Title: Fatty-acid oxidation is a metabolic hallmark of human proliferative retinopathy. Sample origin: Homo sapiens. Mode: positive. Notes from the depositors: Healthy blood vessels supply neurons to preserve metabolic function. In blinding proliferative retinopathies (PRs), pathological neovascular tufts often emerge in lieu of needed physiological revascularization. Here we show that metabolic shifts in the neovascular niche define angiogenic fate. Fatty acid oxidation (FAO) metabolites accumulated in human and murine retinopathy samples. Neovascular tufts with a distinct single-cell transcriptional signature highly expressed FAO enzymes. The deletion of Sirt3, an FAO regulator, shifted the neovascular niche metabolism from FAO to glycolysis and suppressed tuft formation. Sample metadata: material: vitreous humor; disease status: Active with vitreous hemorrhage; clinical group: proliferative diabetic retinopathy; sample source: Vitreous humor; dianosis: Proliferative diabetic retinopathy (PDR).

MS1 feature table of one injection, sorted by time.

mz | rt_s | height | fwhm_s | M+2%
347.124 | 124 | 7.2e5 | 5 | -
285.123 | 124 | 7.1e5 | 4 | -
496.421 | 124 | 7.0e5 | 2 | -
438.379 | 124 | 7.0e5 | 2 | -
493.146 | 124 | 6.9e5 | 3 | -
372.347 | 124 | 6.9e5 | 3 | -
510.224 | 124 | 6.9e5 | 3 | -
99.080 | 124 | 6.9e5 | 10 | -
468.390 | 124 | 6.9e5 | 3 | -
183.138 | 124 | 6.7e5 | 3 | -
584.474 | 124 | 6.6e5 | 3 | -
208.170 | 124 | 6.5e5 | 3 | -
251.128 | 124 | 6.4e5 | 3 | -
258.207 | 124 | 6.3e5 | 2 | -
149.133 | 124 | 6.3e5 | 3 | -
297.124 | 124 | 6.2e5 | 3 | -
180.102 | 124 | 6.2e5 | 3 | -
179.143 | 124 | 6.2e5 | 3 | -
377.135 | 124 | 6.2e5 | 3 | -
177.127 | 124 | 6.1e5 | 3 | -
429.130 | 124 | 6.0e5 | 2 | -
349.140 | 124 | 5.9e5 | 3 | -
147.117 | 124 | 5.9e5 | 3 | -
313.118 | 124 | 5.8e5 | 3 | -
391.150 | 124 | 5.8e5 | 3 | -
169.122 | 124 | 5.8e5 | 3 | -
210.149 | 124 | 5.8e5 | 3 | -
424.363 | 124 | 5.8e5 | 2 | -
480.177 | 124 | 5.6e5 | 3 | -
281.248 | 124 | 5.6e5 | 3 | -
235.190 | 124 | 5.6e5 | 2 | -
359.254 | 124 | 5.5e5 | 2 | -
237.149 | 124 | 5.4e5 | 4 | -
251.164 | 124 | 5.4e5 | 3 | -
181.086 | 124 | 5.4e5 | 3 | -
303.134 | 124 | 5.3e5 | 3 | -
415.317 | 124 | 5.3e5 | 2 | -
161.133 | 124 | 5.2e5 | 4 | -
512.203 | 124 | 5.2e5 | 3 | -
512.416 | 124 | 5.1e5 | 2 | -
268.227 | 124 | 5.1e5 | 3 | -
458.348 | 124 | 5.0e5 | 2 | -
240.196 | 124 | 5.0e5 | 2 | -
272.222 | 124 | 4.8e5 | 2 | -
647.272 | 124 | 4.8e5 | 3 | -
316.285 | 124 | 4.7e5 | 2 | -
184.170 | 124 | 4.7e5 | 3 | -
210.185 | 124 | 4.7e5 | 3 | -
317.150 | 124 | 4.7e5 | 4 | -
207.138 | 124 | 4.6e5 | 4 | -
85.065 | 124 | 4.6e5 | 4 | -
343.166 | 124 | 4.5e5 | 3 | -
310.238 | 124 | 4.3e5 | 2 | -
452.395 | 124 | 4.3e5 | 2 | -
526.219 | 124 | 4.2e5 | 3 | -
199.096 | 124 | 4.2e5 | 8 | -
350.305 | 124 | 4.1e5 | 3 | -
363.217 | 124 | 4.0e5 | 3 | -
341.244 | 124 | 4.0e5 | 2 | -
347.160 | 124 | 4.0e5 | 2 | -
292.227 | 124 | 4.0e5 | 5 | -
191.107 | 124 | 3.9e5 | 4 | -
235.133 | 124 | 3.9e5 | 4 | -
167.070 | 124 | 3.9e5 | 3 | -
379.150 | 124 | 3.9e5 | 3 | -
347.109 | 124 | 3.8e5 | 2 | -
297.170 | 124 | 3.7e5 | 4 | -
283.108 | 124 | 3.7e5 | 4 | -
93.070 | 124 | 3.5e5 | 4 | -
265.144 | 124 | 3.5e5 | 3 | -
325.249 | 124 | 3.4e5 | 3 | -
377.171 | 124 | 3.4e5 | 3 | -
187.097 | 124 | 3.3e5 | 4 | -
249.149 | 124 | 3.3e5 | 3 | -
293.175 | 124 | 3.3e5 | 2 | -
452.182 | 124 | 3.3e5 | 4 | -
297.160 | 124 | 3.3e5 | 2 | -
654.230 | 124 | 3.2e5 | 2 | -
299.258 | 124 | 3.2e5 | 3 | -
498.188 | 124 | 3.1e5 | 3 | -
295.191 | 124 | 3.1e5 | 3 | -
448.187 | 124 | 3.1e5 | 6 | -
357.239 | 124 | 3.1e5 | 2 | -
150.055 | 124 | 3.0e5 | 4 | -
205.122 | 124 | 3.0e5 | 4 | -
161.096 | 124 | 3.0e5 | 5 | -
159.117 | 124 | 3.0e5 | 4 | -
199.133 | 124 | 3.0e5 | 3 | -
201.112 | 124 | 2.9e5 | 13 | -
221.117 | 124 | 2.9e5 | 3 | -
312.253 | 124 | 2.9e5 | 3 | -
359.124 | 124 | 2.8e5 | 5 | -
454.153 | 124 | 2.8e5 | 3 | -
323.185 | 124 | 2.8e5 | 3 | -
113.096 | 124 | 2.7e5 | 4 | -
167.143 | 124 | 2.7e5 | 2 | -
233.154 | 124 | 2.7e5 | 5 | -
95.049 | 124 | 2.6e5 | 4 | -
177.091 | 124 | 2.5e5 | 5 | -
350.217 | 124 | 2.5e5 | 2 | -
510.188 | 124 | 2.5e5 | 5 | -
237.112 | 124 | 2.5e5 | 5 | -
207.102 | 124 | 2.5e5 | 5 | -
143.107 | 124 | 2.4e5 | 7 | -
528.198 | 124 | 2.3e5 | 2 | -
269.175 | 124 | 2.3e5 | 9 | -
285.133 | 124 | 2.2e5 | 5 | -
364.197 | 124 | 2.2e5 | 3 | -
542.214 | 124 | 2.1e5 | 3 | -
198.149 | 124 | 1.7e6 | 3 | -
348.056 | 124 | 1.4e6 | 3 | -
152.071 | 124 | 1.3e6 | 4 | -
198.076 | 124 | 1.2e6 | 4 | -
383.093 | 124 | 9.0e5 | 2 | -
330.046 | 124 | 6.8e5 | 3 | -
256.097 | 124 | 6.3e5 | 2 | -
514.219 | 124 | 6.3e5 | 3 | -
186.149 | 124 | 6.1e5 | 8 | -
196.061 | 124 | 5.9e5 | 3 | -
367.070 | 124 | 5.5e5 | 2 | -
83.086 | 124 | 5.4e5 | 3 | -
319.129 | 124 | 5.4e5 | 3 | -
229.180 | 124 | 5.4e5 | 3 | -
153.055 | 124 | 5.2e5 | 5 | -
212.092 | 124 | 5.1e5 | 5 | -
180.066 | 124 | 5.1e5 | 3 | -
151.148 | 124 | 5.0e5 | 3 | -
528.234 | 124 | 5.0e5 | 3 | -
363.155 | 124 | 4.7e5 | 3 | -
227.212 | 124 | 4.5e5 | 2 | -
302.102 | 124 | 4.3e5 | 3 | -
129.091 | 124 | 4.2e5 | 4 | -
127.112 | 124 | 4.2e5 | 5 | -
356.098 | 124 | 4.0e5 | 3 | -
614.484 | 124 | 3.9e5 | 3 | -
173.117 | 124 | 3.9e5 | 5 | -
242.175 | 124 | 3.8e5 | 2 | -
539.151 | 124 | 3.8e5 | 2 | -
83.049 | 124 | 3.6e5 | 4 | -
230.175 | 124 | 3.6e5 | 2 | -
507.161 | 124 | 3.5e5 | 3 | -
76.039 | 124 | 3.5e5 | 4 | -
628.500 | 124 | 3.4e5 | 3 | -
128.107 | 124 | 3.2e5 | 4 | -
180.175 | 124 | 3.2e5 | 2 | -
326.087 | 124 | 3.1e5 | 3 | -
556.442 | 124 | 3.1e5 | 3 | -
229.071 | 124 | 3.1e5 | 3 | -
85.028 | 124 | 3.0e5 | 7 | -
283.175 | 124 | 2.6e5 | 13 | -
385.081 | 124 | 2.5e5 | 3 | -
215.055 | 124 | 2.3e5 | 5 | -
363.119 | 124 | 2.2e5 | 6 | -
192.050 | 125 | 1.6e6 | 4 | -
174.040 | 125 | 1.3e6 | 6 | -
299.149 | 125 | 7.1e5 | 9 | -
129.055 | 125 | 4.7e5 | 8 | -
216.196 | 125 | 4.4e5 | 4 | -
210.076 | 125 | 3.7e5 | 6 | -
185.031 | 125 | 3.6e5 | 5 | -
156.102 | 125 | 2.3e5 | 7 | -
147.065 | 125 | 3.2e5 | 7 | -
130.050 | 125 | 3.1e5 | 5 | -
167.020 | 125 | 2.7e5 | 8 | -
165.076 | 126 | 9.2e5 | 8 | -
146.045 | 126 | 6.7e5 | 7 | -
210.061 | 126 | 5.7e5 | 4 | -
230.140 | 126 | 4.4e5 | 7 | -
156.029 | 126 | 3.1e5 | 6 | -
262.180 | 126 | 2.7e5 | 6 | -
239.149 | 126 | 3.6e5 | 16 | -
159.030 | 126 | 3.2e5 | 7 | -
80.948 | 126 | 2.5e5 | 7 | -
130.159 | 126 | 2.5e5 | 6 | -
360.164 | 126 | 1.5e5 | 5 | -
216.096 | 126 | 1.3e5 | 5 | -
142.050 | 126 | 1.0e5 | 6 | -
186.076 | 126 | 1.0e5 | 5 | -
242.087 | 127 | 1.5e5 | 6 | -
232.045 | 127 | 1.3e5 | 6 | -
267.082 | 127 | 1.1e5 | 7 | -
142.004 | 127 | 1.1e5 | 5 | -
141.041 | 128 | 3.7e5 | 7 | -
160.060 | 128 | 2.2e5 | 7 | -
184.047 | 128 | 2.1e5 | 5 | -
637.306 | 128 | 1.6e5 | 3 | -
461.273 | 128 | 1.3e5 | 15 | -
143.034 | 128 | 1.2e5 | 5 | -
229.881 | 128 | 1.1e5 | 7 | -
452.322 | 128 | 1.0e5 | 8 | -
189.149 | 128 | 1.3e5 | 10 | -
229.082 | 129 | 1.1e6 | 7 | -
188.055 | 129 | 9.6e5 | 7 | -
359.160 | 129 | 5.3e5 | 9 | -
197.056 | 129 | 2.6e5 | 7 | -
224.077 | 129 | 2.3e5 | 7 | -
189.039 | 129 | 2.2e5 | 7 | -
144.102 | 129 | 1.8e5 | 7 | -
128.034 | 129 | 1.7e5 | 6 | -
231.072 | 129 | 1.4e6 | 11 | -
250.056 | 129 | 5.9e5 | 7 | -
174.051 | 129 | 3.3e5 | 9 | -
217.057 | 129 | 1.3e5 | 6 | -
162.022 | 129 | 1.2e5 | 7 | -
153.058 | 129 | 1.0e5 | 20 | -
338.050 | 130 | 3.2e5 | 7 | -
340.048 | 130 | 2.2e5 | 7 | -
336.053 | 130 | 1.6e5 | 6 | -
446.054 | 130 | 1.5e5 | 7 | -
177.044 | 130 | 1.4e5 | 7 | -
444.057 | 130 | 1.3e5 | 7 | -
179.041 | 130 | 1.2e5 | 6 | -
259.190 | 130 | 1.2e5 | 8 | -
342.045 | 130 | 1.0e5 | 7 | -
74.096 | 130 | 1.2e6 | 75 | -
307.097 | 131 | 1.5e5 | 10 | -
242.999 | 133 | 1.2e5 | 10 | -
232.082 | 134 | 1.9e5 | 5 | -
294.082 | 135 | 1.6e5 | 5 | -
296.098 | 135 | 6.0e5 | 4 | -
277.056 | 135 | 2.4e5 | 5 | -
259.045 | 135 | 1.3e5 | 5 | -
105.055 | 136 | 1.2e5 | 5 | -
261.061 | 136 | 1.0e5 | 5 | -
398.093 | 136 | 2.1e5 | 6 | -
369.352 | 139 | 5.5e5 | 16 | -
264.144 | 140 | 2.5e5 | 10 | -
247.118 | 140 | 1.3e5 | 9 | -
142.025 | 140 | 1.0e5 | 12 | -
453.168 | 141 | 1.8e5 | 17 | -
399.251 | 143 | 9.9e4 | 34 | -
113.071 | 144 | 3.1e5 | 4 | -
111.020 | 144 | 1.6e5 | 9 | -
140.082 | 144 | 1.5e5 | 4 | -
125.084 | 144 | 1.4e5 | 4 | -
163.098 | 144 | 1.4e5 | 3 | -
126.066 | 144 | 1.1e5 | 7 | -
285.123 | 144 | 1.4e5 | 7 | -
122.071 | 144 | 1.2e5 | 4 | -
407.145 | 144 | 1.0e5 | 7 | -
112.087 | 144 | 1.0e5 | 5 | -
85.076 | 145 | 1.3e6 | 4 | -
338.342 | 145 | 7.6e5 | 5 | -
81.045 | 145 | 5.4e5 | 4 | -
123.080 | 145 | 5.3e5 | 2 | -
110.071 | 145 | 3.7e5 | 5 | -
85.040 | 145 | 2.0e5 | 5 | -
120.044 | 145 | 1.8e5 | 5 | -
97.076 | 145 | 1.5e5 | 6 | -
101.071 | 145 | 1.4e5 | 7 | -
195.076 | 145 | 1.2e5 | 8 | -
371.124 | 145 | 1.6e6 | 4 | -
158.154 | 145 | 1.0e6 | 5 | -
389.134 | 145 | 1.8e5 | 4 | -
99.055 | 146 | 2.1e5 | 5 | -
76.039 | 146 | 2.0e5 | 3 | -
631.277 | 146 | 1.2e5 | 6 | -
101.035 | 146 | 1.1e5 | 5 | -
200.201 | 146 | 6.6e5 | 2 | -
548.180 | 146 | 3.7e5 | 3 | -
473.282 | 146 | 1.5e5 | 2 | -
225.112 | 146 | 1.4e5 | 14 | -
380.337 | 146 | 1.2e5 | 2 | -
533.177 | 146 | 1.2e5 | 4 | -
337.116 | 146 | 1.2e5 | 4 | -
647.271 | 146 | 1.1e5 | 3 | -
333.108 | 146 | 1.1e5 | 5 | -
299.258 | 146 | 1.0e5 | 3 | -
375.155 | 147 | 1.5e6 | 3 | -
123.080 | 147 | 9.7e5 | 4 | -
254.211 | 147 | 8.9e5 | 2 | -
95.085 | 147 | 8.9e5 | 3 | -
242.211 | 147 | 8.3e5 | 3 | -
232.191 | 147 | 6.5e5 | 2 | -
331.129 | 147 | 6.4e5 | 4 | -
599.250 | 147 | 6.3e5 | 3 | -
418.176 | 147 | 6.2e5 | 4 | -
185.031 | 147 | 5.7e5 | 12 | -
229.180 | 147 | 5.5e5 | 3 | -
183.078 | 147 | 5.1e5 | 3 | -
111.080 | 147 | 4.4e5 | 15 | -
272.222 | 147 | 4.4e5 | 2 | -
240.196 | 147 | 4.3e5 | 3 | -
97.065 | 147 | 4.3e5 | 6 | -
151.148 | 147 | 4.1e5 | 3 | -
121.101 | 147 | 4.1e5 | 5 | -
258.206 | 147 | 3.9e5 | 3 | -
172.170 | 147 | 3.8e5 | 2 | -
391.150 | 147 | 3.8e5 | 3 | -
336.326 | 147 | 3.8e5 | 3 | -
496.208 | 147 | 3.7e5 | 4 | -
250.178 | 147 | 3.7e5 | 2 | -
133.101 | 147 | 3.6e5 | 3 | -
81.070 | 147 | 3.5e5 | 3 | -
296.259 | 147 | 3.5e5 | 2 | -
129.091 | 147 | 3.4e5 | 3 | -
452.373 | 147 | 3.4e5 | 3 | -
283.144 | 147 | 3.3e5 | 3 | -
432.192 | 147 | 3.2e5 | 3 | -
255.113 | 147 | 3.2e5 | 3 | -
313.118 | 147 | 3.0e5 | 4 | -
482.192 | 147 | 3.0e5 | 4 | -
149.133 | 147 | 2.9e5 | 3 | -
151.112 | 147 | 2.8e5 | 7 | -
464.218 | 147 | 2.8e5 | 3 | -
135.117 | 147 | 2.8e5 | 8 | -
123.117 | 147 | 2.8e5 | 7 | -
294.243 | 147 | 2.8e5 | 3 | -
274.092 | 147 | 2.7e5 | 3 | -
263.237 | 147 | 2.7e5 | 2 | -
343.259 | 147 | 2.7e5 | 3 | -
229.193 | 147 | 2.6e5 | 2 | -
438.379 | 147 | 2.6e5 | 3 | -
297.123 | 147 | 2.5e5 | 3 | -
268.227 | 147 | 2.4e5 | 2 | -
345.145 | 147 | 2.4e5 | 5 | -
494.192 | 147 | 2.4e5 | 4 | -
97.101 | 147 | 2.4e5 | 3 | -
480.213 | 147 | 2.4e5 | 3 | -
83.085 | 147 | 2.3e5 | 4 | -
480.177 | 147 | 2.3e5 | 4 | -
156.138 | 147 | 2.3e5 | 3 | -
373.139 | 147 | 2.3e5 | 3 | -
389.171 | 147 | 2.2e5 | 3 | -
184.170 | 147 | 2.1e5 | 3 | -
239.200 | 147 | 2.1e5 | 2 | -
526.219 | 147 | 2.0e5 | 3 | -
379.150 | 147 | 1.9e5 | 3 | -
352.321 | 147 | 1.8e5 | 3 | -
154.086 | 147 | 1.8e5 | 6 | -
165.164 | 147 | 1.8e5 | 3 | -
297.160 | 147 | 1.8e5 | 3 | -
582.248 | 147 | 1.8e5 | 2 | -
512.203 | 147 | 1.7e5 | 5 | -
615.245 | 147 | 1.6e5 | 3 | -
581.239 | 147 | 1.6e5 | 3 | -
221.190 | 147 | 1.6e5 | 2 | -
335.124 | 147 | 1.6e5 | 4 | -
452.395 | 147 | 1.5e5 | 5 | -
458.348 | 147 | 1.5e5 | 3 | -
343.165 | 147 | 1.5e5 | 2 | -
493.145 | 147 | 1.4e5 | 3 | -
143.070 | 147 | 1.4e5 | 3 | -
350.306 | 147 | 1.3e5 | 3 | -
363.311 | 147 | 1.3e5 | 2 | -
528.198 | 147 | 1.2e5 | 3 | -
281.248 | 147 | 1.2e5 | 2 | -
111.117 | 147 | 1.2e5 | 4 | -
150.055 | 147 | 1.2e5 | 8 | -
349.139 | 147 | 1.2e5 | 9 | -
317.150 | 147 | 1.2e5 | 3 | -
627.245 | 147 | 1.2e5 | 4 | -
611.250 | 147 | 1.2e5 | 4 | -
434.171 | 147 | 1.1e5 | 3 | -
454.153 | 147 | 1.1e5 | 3 | -
105.070 | 147 | 1.1e5 | 3 | -
359.124 | 147 | 1.1e5 | 15 | -
113.096 | 147 | 1.1e5 | 4 | -
155.047 | 147 | 1.0e5 | 2 | -
210.185 | 147 | 1.0e5 | 3 | -
524.203 | 147 | 1.0e5 | 3 | -
419.184 | 147 | 1.5e6 | 6 | -
420.193 | 147 | 7.0e5 | 6 | -
197.154 | 147 | 6.2e5 | 3 | -
179.143 | 147 | 5.8e5 | 3 | -
365.134 | 147 | 5.8e5 | 5 | -
372.347 | 147 | 5.4e5 | 2 | -
329.150 | 147 | 5.3e5 | 3 | -
208.170 | 147 | 5.2e5 | 3 | -
317.113 | 147 | 4.5e5 | 4 | -
166.086 | 147 | 4.5e5 | 3 | -
273.254 | 147 | 4.4e5 | 3 | -
180.175 | 147 | 4.2e5 | 3 | -
161.132 | 147 | 4.2e5 | 3 | -
377.135 | 147 | 3.8e5 | 7 | -
144.138 | 147 | 3.7e5 | 3 | -
147.117 | 147 | 3.7e5 | 4 | -
450.203 | 147 | 3.4e5 | 3 | -
468.213 | 147 | 3.3e5 | 3 | -
482.229 | 147 | 3.2e5 | 3 | -
464.182 | 147 | 3.1e5 | 7 | -
178.086 | 147 | 3.0e5 | 3 | -
354.337 | 147 | 2.8e5 | 3 | -
224.092 | 147 | 2.7e5 | 10 | -
475.297 | 147 | 2.6e5 | 3 | -
243.123 | 147 | 2.6e5 | 4 | -
436.187 | 147 | 2.3e5 | 4 | -
510.224 | 147 | 2.0e5 | 5 | -
359.254 | 147 | 1.9e5 | 3 | -
598.242 | 147 | 1.9e5 | 3 | -
227.164 | 147 | 1.8e5 | 3 | -
377.171 | 147 | 1.7e5 | 3 | -
245.175 | 147 | 1.6e5 | 2 | -
163.148 | 147 | 1.6e5 | 5 | -
498.187 | 147 | 1.5e5 | 4 | -
489.151 | 147 | 1.5e5 | 3 | -
267.159 | 147 | 1.4e5 | 3 | -
266.152 | 147 | 1.4e5 | 2 | -
287.139 | 147 | 1.4e5 | 4 | -
137.132 | 147 | 1.4e5 | 4 | -
